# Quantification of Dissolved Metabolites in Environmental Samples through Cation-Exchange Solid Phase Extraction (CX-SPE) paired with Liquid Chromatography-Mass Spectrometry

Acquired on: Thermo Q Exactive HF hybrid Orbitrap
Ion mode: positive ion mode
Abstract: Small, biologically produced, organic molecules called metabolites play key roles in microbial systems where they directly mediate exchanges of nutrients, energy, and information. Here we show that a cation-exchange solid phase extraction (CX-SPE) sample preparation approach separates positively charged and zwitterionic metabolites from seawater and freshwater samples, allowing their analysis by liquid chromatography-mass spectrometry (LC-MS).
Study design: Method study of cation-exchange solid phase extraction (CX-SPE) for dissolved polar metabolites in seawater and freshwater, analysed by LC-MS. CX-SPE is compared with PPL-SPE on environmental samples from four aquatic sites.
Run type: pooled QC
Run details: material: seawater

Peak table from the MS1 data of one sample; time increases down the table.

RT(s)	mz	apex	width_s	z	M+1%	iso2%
14	329.280	3.4e4	85	-	-	-
14	82.945	1.9e4	64	-	-	-
15	282.030	7.7e4	81	-	-	-
15	398.125	5.1e4	69	-	-	-
15	155.082	2.4e4	7	-	-	-
15	226.108	2.1e4	17	-	-	-
15	217.107	1.8e4	10	-	-	-
16	227.285	1.8e4	8	-	-	-
17	416.021	1.8e4	14	-	-	-
18	115.076	2.0e4	31	-	-	-
18	92.008	1.9e4	18	-	-	-
18	170.129	1.5e4	4	-	-	-
19	407.050	3.5e4	87	-	-	-
19	126.077	3.5e4	14	-	-	-
19	412.390	3.3e4	84	-	-	-
19	314.179	2.3e4	71	-	-	-
19	177.113	1.9e4	12	-	-	-
19	106.065	1.8e4	37	-	-	-
19	283.165	1.7e4	7	-	-	-
19	247.166	1.7e4	7	-	-	-
19	135.067	1.6e4	8	-	-	-
19	647.458	1.6e4	9	-	-	-
19	80.948	4.8e4	105	-	-	-
19	370.963	4.7e4	81	-	-	-
19	89.060	1.8e4	16	-	-	-
19	416.215	1.7e4	7	-	-	-
20	256.059	4.8e4	82	-	-	-
20	134.097	3.1e4	47	-	-	-
20	136.076	3.1e4	87	-	-	-
20	396.169	2.9e4	94	-	-	-
20	399.972	2.7e4	77	-	-	-
20	245.079	2.5e4	70	-	-	-
20	493.327	1.8e4	18	-	-	-
20	145.076	1.6e4	6	-	-	-
22	210.185	2.1e4	47	-	-	-
22	578.274	2.0e4	19	-	-	-
22	536.165	2.0e4	17	-	-	-
22	141.113	2.0e4	24	-	-	-
22	152.071	1.7e4	13	-	-	-
22	442.275	4.6e4	36	-	-	-
22	179.064	3.1e4	82	-	-	-
22	663.453	2.4e4	24	-	-	-
22	615.261	2.4e4	80	-	-	-
22	406.057	2.3e4	74	-	-	-
22	119.090	1.7e4	8	-	-	-
22	242.284	1.7e4	12	-	-	-
22	316.321	1.6e4	11	-	-	-
23	294.952	6.2e4	82	-	-	-
23	722.510	3.3e4	84	-	-	-
23	150.091	2.1e4	52	-	-	-
23	209.013	2.0e4	6	-	-	-
23	131.082	1.9e4	8	-	-	-
23	241.003	1.5e4	6	-	-	-
24	220.170	1.6e4	12	-	-	-
25	104.037	8.4e4	593	-	-	-
25	166.975	6.6e4	76	-	-	-
25	130.065	2.3e4	24	-	-	-
25	145.985	2.1e4	6	-	-	-
25	180.113	1.9e4	62	-	-	-
25	98.080	1.8e4	9	-	-	-
25	409.105	1.7e4	18	-	-	-
25	61.062	1.6e4	12	-	-	-
26	144.928	3.8e4	30	-	-	-
26	144.081	3.7e4	36	-	-	-
26	94.046	2.5e4	73	-	-	-
26	127.062	2.0e4	13	-	-	-
26	158.118	1.9e4	8	-	-	-
26	421.233	1.6e4	9	-	-	-
26	432.388	1.5e4	8	-	-	-
27	399.347	2.0e4	17	-	-	-
27	226.211	1.7e4	29	-	-	-
27	194.997	1.7e4	6	-	-	-
27	191.129	1.7e4	13	-	-	-
27	124.112	1.5e4	7	-	-	-
29	236.081	2.9e4	87	-	-	-
29	164.067	1.6e4	9	-	-	-
29	357.967	1.4e4	8	-	-	-
30	126.086	2.5e4	86	-	-	-
30	382.201	2.0e4	12	-	-	-
30	121.076	1.6e4	12	-	-	-
30	164.093	1.3e4	12	-	-	-
31	449.338	2.6e4	78	-	-	-
32	192.138	2.3e4	34	-	-	-
32	143.118	1.8e4	6	-	-	-
32	105.070	1.6e4	7	-	-	-
33	257.152	7.1e4	10	-	-	-
33	126.077	3.2e4	7	-	-	-
33	78.956	2.3e4	79	-	-	-
33	149.117	1.9e4	34	-	-	-
33	283.166	1.5e4	14	-	-	-
34	416.021	2.1e4	12	-	-	-
34	156.138	1.9e4	39	-	-	-
34	216.066	1.6e4	4	-	-	-
34	153.066	1.6e4	13	-	-	-
34	228.215	1.6e4	10	-	-	-
34	114.055	1.4e4	10	-	-	-
35	111.081	1.4e4	15	-	-	-
36	244.264	2.6e4	73	-	-	-
36	505.121	2.1e4	28	-	-	-
36	179.035	2.0e4	17	-	-	-
36	352.321	1.7e4	9	-	-	-
36	170.097	1.6e4	7	-	-	-
36	181.109	1.5e4	8	-	-	-
36	119.086	1.5e4	18	-	-	-
37	680.480	2.7e4	92	-	-	-
37	241.003	1.7e4	10	-	-	-
37	258.243	1.6e4	8	-	-	-
38	355.934	4.0e4	79	-	-	-
38	294.033	3.8e4	101	-	-	-
38	126.077	3.4e4	5	-	-	-
38	647.458	1.5e4	7	-	-	-
39	195.113	2.0e4	19	-	-	-
39	398.994	1.9e4	20	-	-	-
39	76.076	1.9e4	31	-	-	-
39	194.997	1.5e4	9	-	-	-
39	251.223	1.5e4	22	-	-	-
40	292.036	8.8e4	103	-	-	-
40	257.152	7.8e4	7	-	-	-
40	239.149	2.7e4	84	-	-	-
40	298.176	2.3e4	28	-	-	-
40	318.300	2.1e4	61	-	-	-
40	121.076	1.8e4	9	-	-	-
40	141.066	1.7e4	27	-	-	-
40	88.059	1.6e4	10	-	-	-
40	297.192	1.5e4	8	-	-	-
40	94.053	1.4e4	9	-	-	-
40	176.118	1.3e4	11	-	-	-
41	536.165	2.6e4	18	-	-	-
41	198.112	1.9e4	11	-	-	-
41	182.118	1.8e4	15	-	-	-
41	191.129	1.8e4	25	-	-	-
41	204.124	1.5e4	6	-	-	-
41	388.197	1.4e4	8	-	-	-
41	294.206	1.4e4	8	-	-	-
42	411.260	2.2e4	73	-	-	-
42	524.217	1.7e4	7	-	-	-
42	257.165	1.6e4	15	-	-	-
42	164.136	1.4e4	8	-	-	-
43	126.077	3.6e4	4	-	-	-
46	506.040	3.0e4	80	-	-	-
46	240.232	2.2e4	16	-	-	-
46	141.114	1.7e4	12	-	-	-
46	159.031	1.7e4	12	-	-	-
46	130.065	1.6e4	13	-	-	-
46	261.160	1.5e4	9	-	-	-
47	416.215	2.1e4	30	-	-	-
47	211.169	1.6e4	13	-	-	-
48	474.144	2.4e4	16	-	-	-
48	181.097	2.1e4	24	-	-	-
48	218.211	1.9e4	36	-	-	-
48	371.229	1.9e4	30	-	-	-
48	127.062	1.9e4	12	-	-	-
49	421.048	1.9e4	32	-	-	-
49	299.160	1.5e4	12	-	-	-
49	127.050	1.4e4	20	-	-	-
50	353.936	8.6e4	80	-	-	-
50	445.383	4.2e4	88	-	-	-
50	484.058	3.5e4	80	-	-	-
50	286.249	3.3e4	99	-	-	-
50	164.007	3.2e4	83	-	-	-
50	540.535	2.7e4	78	-	-	-
50	461.139	2.1e4	24	-	-	-
50	181.109	1.7e4	25	-	-	-
50	185.129	1.7e4	7	-	-	-
51	257.151	7.6e4	16	-	-	-
51	252.049	2.2e4	32	-	-	-
51	695.145	2.1e4	34	-	-	-
51	101.035	1.7e4	6	-	-	-
51	124.112	1.7e4	8	-	-	-
51	158.118	1.7e4	19	-	-	-
52	467.147	2.5e4	66	-	-	-
52	410.374	1.9e4	10	-	-	-
52	370.186	1.8e4	12	-	-	-
52	101.060	1.6e4	10	-	-	-
52	204.125	1.4e4	13	-	-	-
52	191.143	1.4e4	11	-	-	-
53	503.124	5.1e4	78	-	-	-
53	93.034	2.6e4	93	-	-	-
53	151.033	2.2e4	70	-	-	-
53	194.129	2.1e4	57	-	-	-
53	371.327	2.0e4	26	-	-	-
53	241.003	1.9e4	15	-	-	-
53	193.159	1.6e4	16	-	-	-
53	173.133	1.5e4	7	-	-	-
53	152.071	1.4e4	9	-	-	-
53	147.092	1.4e4	11	-	-	-
54	143.118	2.1e4	14	-	-	-
54	251.055	2.0e4	57	-	-	-
54	227.256	1.7e4	9	-	-	-
55	214.127	2.5e4	72	-	-	-
55	212.901	2.1e4	49	-	-	-
55	102.075	1.9e4	9	-	-	-
55	140.986	1.8e4	53	-	-	-
55	403.233	1.5e4	6	-	-	-
56	226.122	1.7e4	12	-	-	-
56	344.228	1.3e4	7	-	-	-
57	255.207	1.9e4	51	-	-	-
57	135.032	1.5e4	9	-	-	-
57	198.001	1.5e4	20	-	-	-
57	154.123	1.4e4	7	-	-	-
57	82.053	1.4e4	9	-	-	-
58	388.197	1.6e4	21	-	-	-
58	406.223	1.4e4	8	-	-	-
58	281.150	1.4e4	17	-	-	-
59	154.086	2.3e4	37	-	-	-
59	89.060	2.1e4	36	-	-	-
59	219.047	1.5e4	11	-	-	-
59	164.093	1.5e4	9	-	-	-
59	245.150	1.3e4	11	-	-	-
60	113.060	1.9e4	22	-	-	-
60	227.250	1.8e4	6	-	-	-
61	335.978	2.2e4	57	-	-	-
61	145.986	1.7e4	12	-	-	-
61	398.994	1.7e4	28	-	-	-
63	312.041	2.1e4	59	-	-	-
63	458.025	3.3e4	77	-	-	-
63	315.301	3.2e4	86	-	-	-
63	506.206	2.3e4	74	-	-	-
63	226.211	2.1e4	30	-	-	-
63	391.190	2.1e4	64	-	-	-
63	536.165	2.1e4	32	-	-	-
63	397.166	1.9e4	11	-	-	-
63	135.067	1.6e4	24	-	-	-
63	304.176	1.6e4	13	-	-	-
63	388.254	1.6e4	11	-	-	-
63	185.129	1.5e4	9	-	-	-
64	131.163	2.9e4	92	-	-	-
64	354.051	2.6e4	43	-	-	-
64	179.118	2.4e4	72	-	-	-
64	127.050	1.9e4	27	-	-	-
64	439.211	1.7e4	18	-	-	-
64	258.243	1.5e4	7	-	-	-
64	395.090	1.4e4	8	-	-	-
64	181.170	1.3e4	9	-	-	-
65	438.179	2.5e4	82	-	-	-
65	289.176	2.0e4	32	-	-	-
65	134.118	1.8e4	11	-	-	-
65	165.139	1.7e4	22	-	-	-
65	212.164	1.7e4	5	-	-	-
65	252.025	1.6e4	6	-	-	-
65	283.166	1.5e4	17	-	-	-
66	431.014	7.9e4	63	-	-	-
66	150.113	2.0e4	78	-	-	-
66	245.194	1.6e4	6	-	-	-
66	298.176	1.4e4	26	-	-	-
67	164.118	2.0e4	36	-	-	-
67	240.142	2.0e4	74	-	-	-
67	164.136	1.6e4	10	-	-	-
68	505.121	2.3e4	35	-	-	-
68	140.118	1.8e4	22	-	-	-
68	193.159	1.7e4	10	-	-	-
68	247.166	1.7e4	5	-	-	-
68	82.049	1.6e4	25	-	-	-
68	261.160	1.6e4	16	-	-	-
68	191.129	1.5e4	6	-	-	-
68	105.034	1.5e4	5	-	-	-
69	381.110	1.7e4	19	-	-	-
70	158.081	1.8e4	23	-	-	-
70	316.175	1.4e4	17	-	-	-
71	292.015	5.8e4	83	-	-	-
71	339.621	5.1e4	66	-	-	-
71	162.103	3.4e4	94	-	-	-
71	209.013	2.2e4	50	-	-	-
71	252.049	2.1e4	26	-	-	-
71	195.113	2.0e4	22	-	-	-
71	261.121	2.0e4	10	-	-	-
71	119.086	1.7e4	19	-	-	-
72	96.056	7.1e4	17	-	-	-
72	108.045	2.6e4	16	-	-	-
72	331.202	2.6e4	76	-	-	-
72	137.082	2.5e4	42	-	-	-
72	73.085	2.4e4	20	-	-	-
72	249.124	2.3e4	53	-	-	-
72	156.138	2.0e4	9	-	-	-
72	352.321	1.7e4	24	-	-	-
72	103.095	1.6e4	14	-	-	-
72	105.070	1.6e4	12	-	-	-
72	370.233	1.5e4	7	-	-	-
72	452.322	1.4e4	7	-	-	-
72	190.098	1.4e4	9	-	-	-
73	112.062	7.8e4	14	-	-	-
73	313.996	5.3e4	83	-	-	-
73	120.056	4.0e4	11	-	-	-
73	106.066	2.8e4	21	-	-	-
73	177.113	2.3e4	29	-	-	-
73	217.089	2.1e4	26	-	-	-
73	416.021	2.0e4	8	-	-	-
73	112.095	2.0e4	17	-	-	-
73	145.076	1.9e4	18	-	-	-
73	680.994	1.7e4	10	-	-	-
73	75.094	1.7e4	5	-	-	-
74	413.988	8.0e4	77	-	-	-
74	590.064	5.3e4	66	-	-	-
74	656.253	3.1e4	32	-	-	-
74	447.161	3.1e4	85	-	-	-
74	229.118	2.6e4	78	-	-	-
74	97.051	1.6e4	10	-	-	-
74	289.249	1.6e4	21	-	-	-
74	218.211	1.3e4	7	-	-	-
75	420.121	8.0e4	76	-	-	-
75	226.108	1.9e4	55	-	-	-
75	82.066	1.7e4	10	-	-	-
75	167.118	1.4e4	6	-	-	-
75	388.211	1.4e4	12	-	-	-
76	85.051	2.6e4	11	-	-	-
76	100.040	2.1e4	14	-	-	-
76	145.097	1.9e4	26	-	-	-
76	241.003	1.8e4	14	-	-	-
77	354.337	1.6e4	22	-	-	-
78	141.066	1.7e4	13	-	-	-
78	384.978	1.6e4	8	-	-	-
78	399.347	1.6e4	28	-	-	-
79	102.075	2.3e4	20	-	-	-
79	578.275	2.0e4	35	-	-	-
79	159.031	2.0e4	29	-	-	-
79	288.144	1.6e4	9	-	-	-
79	181.109	1.5e4	8	-	-	-
80	152.118	2.2e4	30	-	-	-
80	169.097	1.6e4	8	-	-	-
80	493.327	1.9e4	46	-	-	-
80	410.374	1.7e4	17	-	-	-
80	261.121	1.7e4	8	-	-	-
80	163.087	1.6e4	13	-	-	-
81	227.239	1.8e4	12	-	-	-
82	440.153	9.2e4	9	1	26	-
82	702.214	4.8e4	7	-	-	-
82	371.103	4.3e4	7	-	-	-
82	140.143	2.6e4	85	-	-	-
82	777.233	2.5e4	4	-	-	-
82	211.294	2.4e4	74	-	-	-
82	209.129	2.4e4	81	-	-	-
82	212.901	1.9e4	14	-	-	-
82	406.223	1.4e4	11	-	-	-
83	386.153	7.6e4	8	-	-	-
83	554.176	7.5e4	7	1	45	30
83	628.195	7.2e4	7	1	62	32
83	257.152	6.0e4	10	-	-	-
83	463.131	4.0e4	7	-	-	-
83	703.215	3.5e4	5	-	-	-
83	297.083	3.3e4	6	-	-	-
83	432.118	3.2e4	6	-	-	-
83	356.132	3.0e4	9	-	-	-
83	480.158	2.9e4	6	-	-	-
83	776.232	2.7e4	7	-	-	-
83	217.107	2.2e4	6	-	-	-
83	121.076	1.8e4	13	-	-	-
83	179.035	1.6e4	7	-	-	-
83	190.072	1.6e4	5	-	-	-
84	308.128	3.3e4	6	-	-	-
84	226.122	2.1e4	18	-	-	-
85	223.064	4.7e4	9	-	-	-
85	247.133	4.1e4	18	-	-	-
85	389.112	3.0e4	9	-	-	-
85	422.142	2.3e4	7	-	-	-
85	382.201	2.2e4	47	-	-	-
86	101.079	2.0e4	18	-	-	-
86	391.190	2.0e4	10	-	-	-
86	150.091	1.8e4	28	-	-	-
86	310.311	1.6e4	8	-	-	-
87	341.186	6.9e4	7	1	37	-
87	393.286	5.4e4	9	-	-	-
87	434.313	3.2e4	6	-	-	-
87	315.158	2.9e4	9	-	-	-
87	156.102	2.4e4	9	-	-	-
87	108.056	2.2e4	32	-	-	-
87	410.183	2.1e4	22	-	-	-
87	342.171	2.0e4	4	-	-	-
87	388.212	1.8e4	7	-	-	-
87	360.180	1.6e4	10	-	-	-
88	460.270	9.6e4	13	1	32	-
88	300.217	8.0e4	6	-	-	-
88	300.159	8.0e4	8	-	-	-
88	227.102	6.5e4	5	-	-	-
88	292.100	6.0e4	6	-	-	-
88	341.218	4.5e4	7	-	-	-
88	126.078	4.0e4	63	-	-	-
88	313.212	3.7e4	4	-	-	-
88	314.175	3.7e4	11	-	-	-
88	305.115	3.4e4	7	-	-	-
88	233.117	3.3e4	19	-	-	-
88	326.175	2.8e4	10	-	-	-
88	328.223	2.8e4	5	-	-	-
88	314.084	2.6e4	4	-	-	-
88	273.148	2.5e4	13	-	-	-
88	312.159	2.3e4	9	-	-	-
88	322.201	2.2e4	10	-	-	-
88	166.086	1.9e4	22	-	-	-
88	300.196	1.9e4	5	-	-	-
88	303.159	1.7e4	5	-	-	-
89	608.103	1.0e5	6	-	-	-
89	272.185	6.7e4	8	-	-	-
89	277.084	5.7e4	6	-	-	-
89	219.101	5.2e4	7	-	-	-
89	281.117	4.6e4	9	-	-	-
89	416.175	4.2e4	6	-	-	-
89	289.143	2.4e4	9	-	-	-
90	666.156	4.2e4	4	-	-	-
90	316.191	3.1e4	9	-	-	-
91	181.097	2.0e4	20	-	-	-
92	322.051	8.7e4	7	-	-	-
